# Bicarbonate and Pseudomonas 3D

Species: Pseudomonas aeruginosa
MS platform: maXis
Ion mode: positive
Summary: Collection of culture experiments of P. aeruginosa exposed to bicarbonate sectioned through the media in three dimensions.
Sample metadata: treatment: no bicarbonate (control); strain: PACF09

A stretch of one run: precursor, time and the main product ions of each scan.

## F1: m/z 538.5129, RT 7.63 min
Ion m/z	rel_int
81.067	10.28
85.097	8.66
88.088	8.07
110.026	9.11
164.931	9.40
166.066	8.37
169.043	7.64
184.068	9.69
191.050	7.49
211.208	8.22
218.868	7.20
233.026	8.81
252.268	19.53
253.273	9.11
256.266	7.20
257.263	8.22
262.171	7.34
264.267	100.00
265.272	30.25
266.276	14.25
279.184	7.64
279.224	9.40
282.280	28.20
290.177	7.78
293.202	7.78
297.105	7.05
308.230	7.78
318.132	7.05
337.189	7.93
339.250	8.51
349.200	7.34
359.218	9.11
429.111	7.64
438.413	7.64
478.204	8.22
489.348	8.07

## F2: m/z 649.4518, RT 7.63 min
Ion m/z	rel_int
125.087	10.43
147.120	12.93
184.076	13.15
206.975	10.66
212.879	13.15
245.132	13.61
264.266	10.43
273.100	11.11
284.077	10.66
301.142	12.93
317.232	10.88
319.235	15.65
321.145	16.55
322.154	11.79
333.246	10.66
336.262	14.51
349.230	37.18
352.111	12.02
353.178	15.87
356.188	11.11
363.248	19.96
371.214	13.15
382.217	13.61
384.856	19.96
416.774	14.97
421.344	10.66
433.218	13.15
485.259	13.38
521.325	11.57
538.211	11.79
588.954	14.06
631.150	11.34
641.485	11.57
646.362	10.66
647.318	12.02
649.448	100.00

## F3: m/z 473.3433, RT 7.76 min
Ion m/z	rel_int
118.124	9.11
124.007	6.07
136.938	6.62
147.039	6.21
162.945	6.21
165.033	10.35
165.109	7.45
183.077	5.65
187.112	6.90
207.009	6.90
210.152	7.04
221.139	7.17
233.220	6.35
238.182	7.45
261.049	6.21
279.028	6.76
281.303	6.76
289.250	8.83
301.134	6.07
302.142	8.42
321.295	6.90
326.304	5.93
333.200	8.28
339.313	6.35
356.226	8.42
363.113	6.90
371.187	7.59
385.204	6.21
388.907	8.42
395.319	7.17
397.163	7.45
415.193	7.86
417.208	6.21
433.362	7.17
471.350	6.62
473.346	100.00

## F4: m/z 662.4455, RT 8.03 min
Ion m/z	rel_int
89.061	67.43
97.026	57.37
135.079	54.25
165.091	46.51
178.122	47.29
182.051	48.07
184.079	49.61
195.119	43.41
217.122	47.29
248.210	43.41
264.275	51.95
266.167	58.15
271.106	46.51
274.227	70.56
279.154	44.19
290.767	48.07
297.153	44.97
309.221	52.73
322.093	47.29
323.143	51.17
323.218	44.19
331.222	47.29
335.216	62.01
347.252	44.97
349.232	100.00
365.228	47.29
377.321	44.97
379.889	58.94
392.319	42.63
393.312	68.21
404.269	45.73
425.167	47.29
492.360	62.79
532.572	46.51
566.405	43.41
613.537	59.67

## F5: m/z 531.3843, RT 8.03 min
Ion m/z	rel_int
76.876	10.20
134.989	8.39
135.123	8.39
164.930	9.38
177.110	7.73
191.108	9.38
203.084	10.03
209.110	7.89
210.049	9.87
228.975	10.20
247.206	11.68
248.172	7.57
251.162	12.17
258.281	8.72
260.169	7.73
279.862	7.40
284.158	8.88
286.316	10.03
303.229	12.17
305.013	9.70
320.225	9.70
343.201	8.55
349.186	10.53
351.041	8.06
359.199	9.87
377.259	10.86
382.104	9.87
384.322	11.18
387.215	7.89
421.303	8.22
427.247	8.72
431.378	9.54
489.366	9.21
495.975	8.06
499.336	8.55
531.385	100.00

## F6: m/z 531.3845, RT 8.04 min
Ion m/z	rel_int
134.998	13.16
149.060	16.97
161.050	12.92
165.160	13.67
169.146	13.67
170.055	14.17
185.080	15.19
195.077	13.67
225.129	15.95
235.053	14.94
236.987	14.69
237.989	14.94
238.219	16.97
244.898	17.97
247.131	16.20
293.202	12.66
301.186	13.67
305.249	12.92
324.248	14.17
333.019	19.24
335.158	12.15
355.180	13.16
368.832	12.15
369.330	14.94
371.183	16.46
389.040	13.93
395.481	12.92
425.815	17.47
426.213	12.66
429.300	12.15
431.205	12.66
455.359	13.16
484.313	15.44
489.084	15.44
503.297	14.43
531.384	100.00

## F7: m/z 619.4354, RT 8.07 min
Ion m/z	rel_int
110.093	13.00
148.079	9.31
149.019	8.97
156.057	9.67
165.081	13.00
177.123	13.18
215.030	8.61
221.003	10.55
227.096	11.60
239.165	9.67
247.131	10.19
247.202	16.17
287.121	10.55
289.940	11.43
291.235	23.55
309.211	11.25
311.252	10.55
315.175	9.67
321.240	15.30
322.246	10.89
335.246	13.54
339.247	10.89
343.216	9.49
349.236	10.72
363.257	8.79
401.206	9.84
411.100	9.14
434.170	8.97
448.269	10.72
458.001	10.02
477.983	12.66
504.082	8.97
540.005	11.95
564.175	9.49
616.534	10.72
619.440	100.00

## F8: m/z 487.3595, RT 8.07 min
Ion m/z	rel_int
94.063	9.80
105.071	9.80
129.051	6.53
132.097	14.77
138.024	7.93
142.974	7.78
180.969	10.27
184.071	7.00
206.046	7.78
208.984	7.00
212.887	9.33
214.946	9.02
218.974	7.31
222.077	9.48
231.064	7.62
247.897	6.53
259.990	6.84
279.041	9.64
296.054	6.53
298.247	6.53
303.228	7.62
305.201	8.55
321.234	11.66
341.146	9.80
356.233	6.69
370.047	7.62
375.254	6.69
383.224	7.93
401.162	6.53
414.836	8.24
419.168	8.09
426.242	7.78
460.143	7.15
485.307	9.48
485.346	8.24
487.359	100.00

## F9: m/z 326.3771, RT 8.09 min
Ion m/z	rel_int
81.068	19.35
82.026	14.99
91.053	12.54
95.087	29.98
97.065	17.16
102.039	17.16
107.083	15.26
120.046	18.80
121.094	17.98
122.049	13.89
123.081	18.80
128.053	14.71
131.082	16.08
132.969	16.08
133.104	16.63
149.136	13.35
165.125	14.99
177.168	17.44
180.056	12.26
184.208	15.81
185.018	17.44
186.222	24.26
187.220	13.07
211.006	13.89
211.139	16.08
224.206	19.35
226.946	15.81
231.173	14.71
274.132	15.53
278.215	13.62
280.091	13.62
285.127	13.89
286.091	13.89
297.212	12.81
321.213	13.07
326.373	100.00

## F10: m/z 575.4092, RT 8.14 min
Ion m/z	rel_int
97.100	12.02
121.065	14.51
132.104	16.55
133.087	14.51
189.017	11.11
190.041	11.11
205.109	14.73
206.126	14.06
210.069	13.83
214.090	12.93
221.139	15.65
233.066	12.24
264.099	11.57
275.167	11.34
279.196	12.02
283.970	14.73
291.234	12.02
305.242	12.93
314.702	12.47
321.195	12.02
321.236	33.79
321.284	17.24
323.268	14.51
332.225	14.06
335.238	11.57
338.146	12.02
343.161	11.57
349.137	13.38
357.112	12.47
379.196	11.34
397.793	17.46
405.269	15.42
431.189	12.24
455.126	15.87
532.178	15.65
575.413	100.00

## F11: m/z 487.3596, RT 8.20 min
Ion m/z	rel_int
97.026	5.22
111.042	4.96
126.025	9.91
141.098	5.14
164.915	4.50
165.104	5.14
188.157	4.68
198.031	4.78
207.086	4.78
207.218	4.60
214.084	5.32
218.028	5.58
226.922	4.42
227.072	4.14
236.926	5.22
245.101	4.23
248.213	6.30
284.017	6.40
287.165	4.68
300.965	4.42
301.169	5.14
302.219	5.04
314.914	5.04
323.125	6.22
373.282	5.22
378.755	5.04
407.152	5.04
421.303	4.14
427.149	4.32
429.263	4.23
433.247	5.04
444.372	5.22
446.205	4.05
457.121	4.32
485.136	4.23
487.359	100.00

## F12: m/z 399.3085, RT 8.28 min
Ion m/z	rel_int
68.094	9.37
112.085	10.59
115.962	11.20
123.117	24.23
132.994	10.18
133.100	12.62
135.118	9.57
151.043	12.02
157.097	11.00
161.131	12.42
171.081	11.00
172.971	10.59
201.163	12.42
229.189	13.23
231.098	12.62
238.079	12.02
240.113	11.00
244.911	9.37
252.273	9.78
255.933	10.39
257.126	11.20
258.962	11.20
264.235	9.57
270.194	11.00
272.109	10.39
273.139	15.69
296.293	27.29
299.275	11.41
315.306	14.87
321.128	12.83
345.274	9.98
347.279	11.00
363.288	9.57
381.251	11.20
397.334	10.39
399.307	100.00

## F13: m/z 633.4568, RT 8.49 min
Ion m/z	rel_int
121.100	8.37
163.109	9.48
195.049	8.06
212.166	8.06
217.023	8.37
226.162	7.90
227.126	9.48
251.131	8.22
291.167	8.53
296.937	9.64
302.142	7.74
306.045	7.90
307.184	8.22
309.201	14.70
319.217	10.27
329.185	8.37
331.312	7.90
339.287	8.06
351.256	13.90
353.171	11.69
361.233	8.06
362.227	8.22
363.283	9.64
364.288	8.22
371.249	9.95
421.266	9.48
441.302	9.48
466.806	8.22
516.376	7.74
528.365	9.32
543.967	9.16
548.562	12.16
550.291	7.74
559.134	8.53
591.267	10.27
633.453	100.00

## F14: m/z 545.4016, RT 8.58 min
Ion m/z	rel_int
163.108	7.71
164.097	8.33
164.936	6.34
195.002	8.70
211.203	6.09
213.012	6.34
249.216	7.09
259.173	6.47
265.138	7.21
265.179	11.32
280.161	8.95
290.109	6.22
291.221	6.59
292.090	6.22
298.989	6.47
307.187	7.59
309.991	6.84
315.227	6.47
318.085	6.34
320.060	5.60
324.141	6.22
327.226	7.21
329.167	7.71
349.289	6.47
362.273	10.57
379.188	7.59
387.203	6.59
431.502	6.71
477.279	5.97
499.338	6.96
503.320	14.67
537.339	6.71
542.350	6.59
543.244	6.34
543.379	7.09
545.402	100.00

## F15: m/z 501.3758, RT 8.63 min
Ion m/z	rel_int
90.981	9.52
95.089	11.57
112.089	12.73
125.074	9.95
150.133	6.15
151.099	9.37
158.961	9.37
165.069	7.32
167.015	8.49
168.013	7.32
193.083	8.05
194.198	7.61
227.084	8.34
232.165	6.29
233.026	8.93
235.106	12.01
239.178	7.61
242.079	7.32
251.115	6.59
262.251	8.49
286.300	6.00
287.279	8.64
297.952	6.15
316.206	6.29
317.296	9.37
335.257	8.20
337.196	7.61
344.278	6.88
353.298	6.29
355.252	7.32
379.262	6.00
408.175	7.46
438.293	6.15
453.685	6.59
459.313	9.37
501.373	100.00

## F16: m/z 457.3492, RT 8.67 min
Ion m/z	rel_int
80.977	4.20
95.085	3.51
109.117	4.12
114.944	3.74
149.136	4.66
165.109	4.28
170.089	4.28
173.130	4.50
191.017	4.05
205.126	5.65
228.100	3.97
232.102	4.20
233.184	3.74
237.119	4.89
241.059	4.35
246.868	4.43
253.043	4.58
259.045	4.12
273.859	4.35
274.264	5.27
280.880	4.58
283.140	4.05
283.317	3.89
285.114	4.20
299.202	4.50
304.042	3.67
352.353	5.27
370.345	4.35
371.241	4.58
419.261	3.59
439.400	3.59
454.504	6.79
455.295	4.96
455.336	4.35
455.507	12.29
457.350	100.00

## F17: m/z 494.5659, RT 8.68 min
Ion m/z	rel_int
118.842	10.52
120.083	9.87
135.116	7.12
140.066	7.45
166.097	7.93
167.093	8.58
183.136	9.39
184.070	8.58
198.179	8.42
198.986	7.12
204.767	9.39
212.887	10.68
236.926	11.16
242.175	8.74
242.252	7.28
242.283	10.19
258.288	7.77
272.289	9.87
277.074	7.12
291.055	7.60
309.201	7.60
309.715	11.65
341.282	8.42
350.178	7.60
363.121	7.60
372.260	8.09
377.309	8.74
394.300	9.71
399.074	7.77
421.307	7.93
441.799	7.93
448.311	7.28
476.228	10.03
480.529	8.74
491.375	8.25
494.566	100.00

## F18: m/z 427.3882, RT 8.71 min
Ion m/z	rel_int
91.032	9.08
97.059	9.64
124.087	14.37
127.092	9.27
132.047	11.91
134.097	10.58
137.124	11.15
139.004	9.83
143.081	10.58
146.110	11.53
146.995	9.45
163.151	9.45
167.141	9.83
171.015	13.61
173.012	14.75
179.139	8.70
207.098	9.08
217.107	11.15
239.002	11.34
267.157	9.45
294.152	11.34
298.278	11.72
299.127	10.58
301.139	21.55
302.144	10.39
315.309	8.70
324.325	100.00
324.366	12.10
325.336	9.83
326.305	12.48
329.333	10.39
343.264	10.02
415.124	8.70
424.491	9.45
425.281	18.53
425.524	10.02

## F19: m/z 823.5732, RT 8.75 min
Ion m/z	rel_int
158.963	11.38
184.071	67.87
186.077	10.57
224.012	10.77
264.981	10.36
274.086	13.21
314.141	10.97
333.243	9.96
339.807	10.57
345.253	11.99
349.040	13.82
351.255	11.58
355.922	12.40
372.153	10.16
375.296	9.96
378.283	11.79
399.173	13.21
413.352	10.16
419.261	14.23
425.294	10.57
431.056	10.16
435.210	11.58
459.252	12.60
473.227	15.86
489.045	10.16
600.622	10.16
614.626	10.36
616.391	11.58
619.524	11.99
655.114	14.43
667.484	11.58
685.603	11.79
685.745	11.79
816.429	11.79
820.563	11.79
823.568	100.00

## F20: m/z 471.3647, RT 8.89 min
Ion m/z	rel_int
90.931	6.52
95.085	8.09
100.112	11.35
107.081	7.94
136.065	11.21
141.086	7.09
148.002	8.23
149.097	6.81
151.111	9.79
153.008	9.93
159.026	8.94
161.028	6.38
167.990	8.51
174.052	6.81
184.073	9.22
212.200	8.23
221.153	6.52
247.118	7.37
251.033	7.66
254.297	8.09
271.106	8.65
305.177	6.81
313.279	6.95
351.157	7.23
365.670	7.23
376.256	7.52
379.315	7.09
386.156	9.08
423.173	6.52
427.313	6.52
427.379	8.09
463.770	7.52
466.368	7.80
469.322	13.33
469.391	6.52
471.365	100.00

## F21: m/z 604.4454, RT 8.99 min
Ion m/z	rel_int
185.078	21.94
191.091	25.32
193.119	21.94
196.003	27.84
241.140	24.89
253.987	23.62
268.090	21.94
270.305	34.17
277.221	22.78
292.229	20.26
293.161	20.67
301.152	28.70
306.202	21.51
313.173	30.38
321.277	21.94
321.320	20.67
335.250	23.62
336.255	25.73
351.809	21.10
358.127	19.40
361.272	26.59
377.089	24.89
380.730	31.22
400.330	20.26
461.287	22.78
472.160	22.37
478.322	19.40
480.520	25.73
517.836	19.40
533.315	19.83
558.406	22.37
558.500	22.78
559.487	21.10
568.531	35.85
588.612	23.21
604.448	100.00

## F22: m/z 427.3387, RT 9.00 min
Ion m/z	rel_int
95.089	10.49
101.071	15.15
101.085	13.76
107.056	10.25
109.100	14.69
131.087	10.72
137.059	10.96
137.095	13.76
142.020	15.61
148.993	14.22
149.061	13.05
167.103	11.19
171.989	10.96
174.060	14.92
184.079	10.96
184.179	10.96
201.092	11.89
203.155	12.35
214.934	14.92
222.041	13.99
226.094	14.92
237.165	12.82
242.129	11.89
280.085	11.66
293.206	17.25
298.223	14.22
299.031	11.42
324.327	100.00
324.378	11.42
325.326	20.28
326.316	11.42
337.273	11.19
341.286	13.99
344.160	10.72
425.289	28.66
427.337	75.54

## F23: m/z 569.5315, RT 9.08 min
Ion m/z	rel_int
87.063	6.51
91.019	5.82
95.085	7.40
99.116	5.92
113.076	11.44
117.036	7.59
117.071	8.97
124.084	7.00
134.092	7.89
151.111	5.92
156.955	7.10
157.998	5.72
184.076	10.46
185.118	5.82
188.154	6.81
206.095	5.62
221.227	7.59
231.206	5.82
235.970	6.02
277.152	5.92
282.282	7.89
294.203	10.85
295.281	6.12
313.096	7.40
313.370	5.82
317.251	11.54
329.181	6.21
389.146	7.50
410.435	5.92
424.311	6.02
430.330	6.81
431.440	5.72
504.319	5.82
527.419	6.02
551.521	16.56
569.530	100.00

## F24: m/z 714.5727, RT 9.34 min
Ion m/z	rel_int
86.094	8.18
89.061	6.28
108.114	4.85
109.886	6.76
124.998	5.09
133.089	5.64
144.082	4.93
165.163	5.56
184.073	100.00
185.076	9.38
197.128	5.33
209.125	5.25
283.281	5.25
293.209	5.01
301.138	4.85
308.290	7.71
319.228	4.77
319.261	5.17
333.258	4.93
335.173	4.77
335.209	5.01
339.299	10.17
343.212	4.85
345.126	5.25
346.275	4.77
375.208	5.72
377.313	5.09
415.324	5.17
417.338	4.77
422.805	4.85
527.150	5.25
575.501	6.76
577.519	67.87
577.825	4.85
578.520	7.23
711.433	4.77

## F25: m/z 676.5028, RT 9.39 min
Ion m/z	rel_int
95.079	24.21
99.080	19.05
148.098	18.65
184.080	19.05
186.077	22.63
231.941	22.22
233.226	19.45
236.061	23.81
237.134	20.24
252.244	23.42
255.922	25.79
267.261	19.05
291.194	27.00
293.300	22.63
299.058	21.43
300.104	19.85
312.143	19.85
316.294	19.05
322.172	26.58
337.141	21.43
343.124	19.85
347.290	21.43
371.157	20.24
377.320	18.65
396.786	26.19
405.405	21.03
443.798	26.19
469.188	20.24
487.235	23.42
537.353	20.64
579.508	21.83
582.287	22.22
593.448	22.63
673.601	19.45
674.625	21.03
676.504	100.00

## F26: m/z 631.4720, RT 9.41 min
Ion m/z	rel_int
95.083	10.52
111.081	18.46
125.058	15.66
133.086	14.38
145.071	11.59
158.087	13.53
180.055	12.45
184.076	12.02
201.980	11.80
208.077	11.59
221.194	13.95
227.203	10.52
247.165	12.88
264.264	12.66
265.272	10.94
291.217	10.52
295.111	12.02
301.135	12.45
304.187	12.88
321.234	12.88
329.170	12.88
332.257	10.73
350.319	15.66
359.241	14.81
363.249	11.16
371.321	12.02
375.369	14.81
385.242	12.23
405.304	13.53
495.143	13.09
496.324	12.66
516.434	11.37
581.040	12.88
628.496	17.16
629.533	12.45
631.475	100.00

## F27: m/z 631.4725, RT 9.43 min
Ion m/z	rel_int
111.115	14.64
125.000	12.84
133.072	14.42
158.993	13.29
177.115	14.42
195.107	12.84
209.079	14.18
210.135	13.73
215.091	13.96
221.112	15.99
221.194	14.42
227.197	11.26
236.107	16.66
264.273	13.29
265.250	15.09
293.167	12.61
301.079	13.73
303.221	11.71
304.187	12.61
310.215	11.49
313.275	14.18
325.276	11.26
333.259	11.26
347.297	12.61
349.207	12.16
349.233	21.17
349.345	13.73
413.275	13.29
433.101	13.29
452.288	13.73
503.421	15.54
566.480	11.94
571.207	17.35
585.379	11.94
629.524	20.28
631.473	100.00

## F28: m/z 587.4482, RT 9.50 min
Ion m/z	rel_int
91.948	8.76
107.056	9.28
130.996	8.42
171.119	10.65
183.087	8.76
185.081	10.65
185.890	10.83
205.140	9.11
206.086	8.59
225.135	8.76
240.211	9.80
244.948	9.11
253.084	8.94
257.011	13.06
257.132	9.45
264.157	10.48
282.211	9.11
291.228	9.11
292.188	9.45
295.261	8.42
299.182	9.97
311.213	9.11
319.235	14.43
336.364	8.94
338.153	9.28
358.187	8.76
392.317	8.42
399.011	8.76
401.269	10.14
449.351	10.48
507.352	12.72
579.441	9.45
585.053	12.03
585.426	8.59
585.513	8.76
587.448	100.00

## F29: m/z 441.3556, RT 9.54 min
Ion m/z	rel_int
85.077	8.58
94.072	9.37
109.102	7.12
147.012	5.94
160.992	9.10
163.145	7.26
184.165	8.31
184.205	6.86
199.171	6.20
213.122	7.92
214.089	6.34
221.147	8.84
224.066	8.58
225.935	7.12
240.119	6.20
240.174	6.73
253.964	7.12
262.267	8.58
267.219	10.55
275.193	6.86
282.181	6.34
286.999	6.20
287.134	8.18
325.247	7.78
326.307	20.97
335.151	6.60
340.320	8.97
356.297	7.78
377.336	7.65
379.366	6.99
384.293	13.72
387.317	6.73
425.396	8.31
438.502	12.01
438.535	10.69
441.355	100.00

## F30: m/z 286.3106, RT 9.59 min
Ion m/z	rel_int
51.911	16.00
85.064	17.33
85.876	18.40
106.059	13.60
116.967	14.14
124.089	14.93
145.066	12.81
146.057	16.53
147.068	44.80
157.102	17.87
159.068	19.47
160.078	18.93
162.061	16.00
169.105	13.87
169.125	23.21
170.187	15.20
171.078	14.14
172.077	12.81
174.057	39.72
175.062	100.00
175.110	13.60
186.015	16.27
186.055	79.20
187.060	25.34
188.071	20.80
189.074	14.40
203.081	17.33
203.177	18.66
207.802	15.47
215.181	14.14
231.871	15.73
252.193	12.81
268.142	14.40
269.211	13.87
284.316	14.40
286.310	15.73
